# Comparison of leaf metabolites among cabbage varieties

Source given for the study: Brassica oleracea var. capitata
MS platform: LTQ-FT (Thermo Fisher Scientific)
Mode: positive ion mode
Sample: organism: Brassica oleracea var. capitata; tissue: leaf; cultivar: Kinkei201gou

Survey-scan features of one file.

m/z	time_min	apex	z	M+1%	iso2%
269.948	56.24	1.9e4	-	-	-
812.921	56.26	1.1e4	-	-	-
812.422	56.29	3.5e4	-	-	-
1080.554	56.29	2.2e4	-	-	-
307.989	56.29	2.0e4	-	-	-
267.949	56.29	1.3e4	-	-	-
811.376	56.32	5.8e4	-	-	-
235.176	56.32	4.2e4	1	20	-
1101.619	56.32	3.3e4	1	58	-
819.417	56.32	3.3e4	-	-	-
612.289	56.32	2.9e4	-	-	-
311.988	56.32	2.7e4	-	-	-
1495.844	56.32	2.0e4	-	-	-
818.369	56.32	1.4e4	-	-	-
265.949	56.32	1.2e4	-	-	-
380.022	56.32	1.2e4	-	-	-
533.265	56.32	9.2e3	-	-	-
1220.565	56.32	8.0e3	-	-	-
570.325	56.34	2.3e4	-	-	-
535.270	56.34	1.2e4	-	-	-
267.945	56.34	1.1e4	-	-	-
1217.480	56.34	8.3e3	-	-	-
309.986	56.37	1.2e4	-	-	-
1080.887	56.47	2.4e4	-	-	-
380.032	56.50	3.7e4	-	-	-
811.440	56.50	3.1e4	-	-	-
834.409	56.50	3.1e4	-	-	-
534.937	56.50	2.1e4	-	-	-
308.977	56.50	1.3e4	-	-	-
1102.774	56.50	1.1e4	-	-	-
810.340	56.52	5.0e4	2	102	-
312.998	56.52	4.2e4	-	-	-
810.957	56.52	3.6e4	-	-	-
812.421	56.52	3.3e4	-	-	-
811.459	56.52	1.6e4	-	-	-
610.241	56.52	1.5e4	-	-	-
642.275	56.52	1.4e4	-	-	-
829.390	56.52	1.3e4	-	-	-
1114.521	56.52	9.0e3	-	-	-
1361.715	56.52	8.1e3	-	-	-
610.274	56.60	4.8e4	-	-	-
377.041	56.63	1.5e4	-	-	-
818.898	56.65	2.6e4	-	-	-
818.871	56.65	1.9e4	-	-	-
1102.617	56.65	1.8e4	-	-	-
1495.847	56.65	1.7e4	-	-	-
608.274	56.65	1.6e4	-	-	-
310.994	56.65	1.6e4	-	-	-
1080.220	56.65	1.6e4	-	-	-
835.410	56.65	1.5e4	-	-	-
311.004	56.65	1.3e4	-	-	-
1233.548	56.65	1.0e4	-	-	-
551.329	56.65	9.2e3	-	-	-
810.327	56.65	8.8e3	-	-	-
1280.558	56.65	7.4e3	-	-	-
1124.652	56.70	1.3e4	-	-	-
553.262	56.92	1.3e4	-	-	-
309.005	56.94	4.8e4	-	-	-
